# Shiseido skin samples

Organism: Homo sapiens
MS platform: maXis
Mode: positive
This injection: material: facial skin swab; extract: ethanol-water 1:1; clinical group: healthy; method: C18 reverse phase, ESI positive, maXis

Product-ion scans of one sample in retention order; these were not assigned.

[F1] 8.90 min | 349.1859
349.182  100.0
162.904  12.5
289.286  12.5
151.094  9.2
287.060  8.1
308.094  7.9
180.036  4.8
302.112  1.5

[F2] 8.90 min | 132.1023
86.098  100.0
111.021  28.0
101.127  4.7

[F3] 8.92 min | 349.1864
303.134  100.0
332.187  97.0
151.097  94.0
190.908  77.0
331.814  77.0
326.133  66.0
347.285  58.0
305.006  56.0
95.055  41.0
347.206  41.0
140.054  24.0

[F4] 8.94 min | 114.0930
114.094  100.0
114.109  25.2
113.070  15.4
114.068  11.7

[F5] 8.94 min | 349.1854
349.186  100.0
334.294  17.1
268.849  16.3
306.821  14.3
284.821  13.1
314.239  9.1
302.981  5.8
207.897  3.6
147.096  2.6

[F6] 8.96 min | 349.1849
349.185  100.0
330.234  7.2
151.095  6.9
199.886  6.6
334.189  5.8
347.248  5.7
139.129  5.4
333.298  4.8
347.288  3.9

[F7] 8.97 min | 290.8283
289.123  100.0
157.125  37.1
189.017  29.9
289.178  20.1

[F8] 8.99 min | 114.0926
114.091  100.0
96.078  20.4

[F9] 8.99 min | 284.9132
279.909  100.0
261.894  85.3
215.889  79.5
216.935  62.8
129.066  56.7
243.883  44.3
241.269  40.0
251.915  37.6
268.148  32.9
130.953  29.1
238.879  28.6
133.089  24.3

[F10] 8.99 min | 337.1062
337.104  100.0
205.017  17.6
335.194  17.3
236.250  16.6
290.853  16.6
114.088  14.0
266.258  13.0
319.282  11.2
269.126  9.5

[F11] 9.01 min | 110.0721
110.073  100.0
109.078  42.2

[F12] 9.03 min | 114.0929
114.092  100.0
113.076  31.1
114.061  9.2

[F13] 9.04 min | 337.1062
337.107  100.0
137.137  10.1
301.161  9.5
255.179  8.2
335.161  7.8
321.317  7.0
112.124  6.7
167.923  6.7
268.816  5.7
189.140  5.2
320.805  5.2

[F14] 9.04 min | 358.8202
190.903  100.0
208.912  66.7
357.281  46.9
191.906  31.8
357.223  30.2
324.804  29.5
189.021  27.9
332.072  21.3
164.103  8.1
210.816  7.4

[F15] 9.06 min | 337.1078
337.105  100.0
157.121  15.6
307.883  15.6
305.986  14.8
335.167  14.6
221.142  12.2
335.309  11.5
259.114  9.3
335.227  8.2

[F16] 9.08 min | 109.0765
109.076  100.0
93.042  15.5

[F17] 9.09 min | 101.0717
101.072  100.0

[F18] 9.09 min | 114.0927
114.093  100.0
114.038  14.6

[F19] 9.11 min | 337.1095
337.105  100.0
335.175  23.5
319.282  20.9
151.096  10.6
282.077  3.6

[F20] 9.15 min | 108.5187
108.077  100.0

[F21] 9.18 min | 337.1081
337.104  100.0
296.328  26.7
212.977  21.3
235.162  12.2
335.193  9.8
246.095  9.4
100.049  4.4

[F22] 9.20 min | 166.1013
166.098  100.0
80.946  22.5
107.071  21.9
121.960  19.2
125.087  17.9

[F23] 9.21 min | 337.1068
337.103  100.0
226.244  23.2
335.217  10.9

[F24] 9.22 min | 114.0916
114.091  100.0
91.048  31.3

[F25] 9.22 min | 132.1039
86.099  100.0
111.020  77.0
87.100  62.9
117.964  60.7

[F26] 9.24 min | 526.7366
190.902  100.0
523.608  16.4
208.953  16.1
264.299  15.5
330.882  14.0
524.476  13.8
191.896  13.6
208.921  12.6
510.505  12.4
355.786  11.2
377.754  10.5
403.206  9.9
209.913  9.4
492.000  9.2

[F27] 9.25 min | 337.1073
337.103  100.0
98.965  38.1
324.242  31.0
256.263  29.6
277.147  22.8
323.717  6.1

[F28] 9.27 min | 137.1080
137.109  100.0
136.088  42.2
137.075  27.3

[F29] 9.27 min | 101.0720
101.073  100.0

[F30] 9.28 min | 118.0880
118.085  100.0

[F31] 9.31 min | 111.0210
83.062  100.0

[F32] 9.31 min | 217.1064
217.106  100.0
200.124  17.2
148.110  13.3
80.949  10.5
176.125  2.4

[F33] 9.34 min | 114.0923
114.093  100.0
114.054  18.7
113.071  14.8

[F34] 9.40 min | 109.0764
109.076  100.0
82.067  9.8
100.509  4.7

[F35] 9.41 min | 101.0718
101.070  100.0

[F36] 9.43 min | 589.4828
589.478  100.0
587.554  55.6
587.419  17.3
586.686  14.7
310.318  11.3
404.971  11.0
328.796  9.9
111.116  9.8
352.800  9.4
193.094  8.8
258.049  8.5
309.281  8.4
248.873  8.3
537.500  8.2

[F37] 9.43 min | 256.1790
239.152  100.0
254.201  50.0
216.131  34.5
238.907  33.5
252.036  33.0
140.902  6.3

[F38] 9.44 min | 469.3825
469.380  100.0
104.973  13.9
328.762  11.4
466.983  11.4
467.248  11.4
363.007  11.1
467.397  8.3
450.957  6.8
331.802  3.8
331.159  3.0
466.272  2.3

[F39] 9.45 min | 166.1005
166.104  100.0
124.085  88.0
148.098  38.4
125.079  30.3
106.066  28.2
126.065  19.4

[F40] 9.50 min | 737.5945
737.591  100.0
735.594  15.9
556.884  10.5
176.144  9.8
221.128  8.0
326.213  6.2
355.172  6.2
429.285  6.2
649.838  6.2
731.258  6.2
175.136  6.0
734.310  5.5
733.651  5.2
735.487  5.1

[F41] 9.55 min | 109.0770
109.077  100.0
99.512  42.3

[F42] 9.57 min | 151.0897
151.086  100.0
109.100  66.7
110.084  63.7
118.968  60.7
124.087  53.3
123.096  35.6

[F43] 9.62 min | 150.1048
150.101  100.0
116.972  16.3
118.963  14.7
112.907  8.3

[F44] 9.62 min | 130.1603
130.159  100.0
111.018  16.3

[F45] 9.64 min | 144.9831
144.981  100.0
121.971  54.3
103.953  9.3
122.129  1.6

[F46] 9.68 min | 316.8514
315.176  100.0
164.089  40.7
315.129  37.8
277.037  24.4
81.057  12.6
294.292  5.9

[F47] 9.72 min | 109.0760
109.076  100.0
103.848  4.2

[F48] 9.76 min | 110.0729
110.073  100.0
109.075  70.1

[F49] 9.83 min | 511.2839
142.938  100.0
511.281  26.7
383.944  11.8
457.988  11.3
227.207  11.1
509.307  11.1
284.915  11.0
217.144  10.6
445.017  10.6
343.266  10.0
143.936  8.5
304.972  7.3
465.786  7.3
160.948  5.7

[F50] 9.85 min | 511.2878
142.939  100.0
511.285  24.5
144.938  20.5
382.955  6.1
172.978  5.8
101.060  5.7
160.949  5.7
164.010  5.4
284.908  4.8
443.120  4.7
491.092  4.7
255.128  4.5
142.964  4.3
467.168  4.1

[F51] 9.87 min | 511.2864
142.940  100.0
144.932  20.0
511.283  12.3
267.047  10.3
160.954  10.0
216.925  9.7
496.386  9.5
344.955  9.0
175.134  8.1
148.124  7.6
217.919  7.1
386.985  7.1
165.123  7.0
218.932  6.8

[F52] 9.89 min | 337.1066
140.902  100.0
139.050  87.8
232.982  87.8
295.182  87.8
101.058  83.3
190.902  63.3
335.219  47.8
263.078  40.0
312.337  22.2

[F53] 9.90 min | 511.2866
142.942  100.0
160.947  58.3
511.285  45.9
206.898  23.3
216.920  20.1
80.954  18.1
443.009  16.9
508.351  15.7
218.925  14.7
217.044  14.5
314.088  14.1
376.961  14.1
344.869  13.9
352.791  13.5

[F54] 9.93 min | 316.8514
315.177  100.0
209.909  32.2
277.961  31.2
148.990  25.0
106.064  21.1
280.261  20.6
148.940  19.3
315.225  12.6
239.129  12.4

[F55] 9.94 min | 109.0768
109.077  100.0
109.107  11.5
108.078  7.0

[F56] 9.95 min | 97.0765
97.076  100.0
97.095  12.9

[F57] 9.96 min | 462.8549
226.954  100.0
227.952  42.8
158.964  34.8
158.996  28.6
335.859  27.8
294.930  21.7
269.877  19.8
113.134  18.2
216.916  18.2
226.928  16.0
444.972  13.4
350.803  12.8
100.858  4.8

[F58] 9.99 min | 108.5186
98.014  100.0
87.006  81.1
97.030  61.7
89.961  46.9
86.006  43.4
100.014  29.7
93.003  25.2
89.011  21.9
97.008  20.2
96.008  17.8
90.949  17.4
93.045  13.8

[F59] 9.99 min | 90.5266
88.023  100.0
79.017  94.8
88.008  29.8
89.020  19.2
86.940  12.9
88.096  3.2
79.106  2.4
88.077  2.3

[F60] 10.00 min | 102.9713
84.960  100.0
102.971  47.1
97.028  34.0
88.024  27.9
79.019  13.1
100.032  9.4
91.027  8.6
97.013  4.5
90.018  4.3
85.103  2.4
